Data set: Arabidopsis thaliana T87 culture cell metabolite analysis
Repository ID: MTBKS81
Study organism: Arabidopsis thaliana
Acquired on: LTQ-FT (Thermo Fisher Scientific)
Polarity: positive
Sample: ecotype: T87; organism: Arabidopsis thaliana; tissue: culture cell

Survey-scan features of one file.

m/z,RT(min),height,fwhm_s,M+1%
223.473,0.93,2.7e2,23,-
223.470,1.80,2.2e2,28,-
223.471,2.14,2.3e2,25,-
223.475,2.26,1.3e2,20,-
223.472,2.56,2.3e2,30,-
953.426,2.60,3.3e2,20,-
223.468,2.68,2.7e2,48,-
223.466,4.57,2.6e2,38,-
213.017,5.07,2.8e4,15,-
265.013,5.07,2.7e4,7,-
267.013,5.07,2.0e4,5,-
280.990,5.13,3.7e4,28,-
282.991,5.13,2.6e4,21,-
257.976,5.21,4.0e4,12,-
333.158,5.22,3.9e4,14,-
241.999,5.24,4.1e4,5,-
294.263,5.24,3.5e4,16,-
267.012,5.28,3.5e4,13,-
317.180,5.31,3.9e4,12,-
223.463,5.45,3.0e4,11,-
296.971,5.46,4.3e4,15,-
213.019,5.48,3.7e4,9,-
208.039,5.48,3.4e4,5,-
242.000,5.52,1.8e4,5,-
245.115,5.60,2.1e4,5,-
289.160,5.60,1.6e4,13,-
245.115,5.66,3.8e4,4,-
206.885,5.66,3.5e4,6,-
274.872,5.67,2.1e4,17,-
948.565,5.69,3.0e4,5,-
864.602,5.69,2.4e4,7,-
223.466,5.69,1.2e4,6,-
862.604,5.70,3.7e4,9,-
696.679,5.70,3.7e4,9,-
1030.527,5.70,2.3e4,5,-
678.707,5.70,1.9e4,6,-
442.797,5.72,4.5e4,8,-
292.845,5.72,3.9e4,8,-
878.577,5.72,3.8e4,6,-
962.538,5.72,3.4e4,6,-
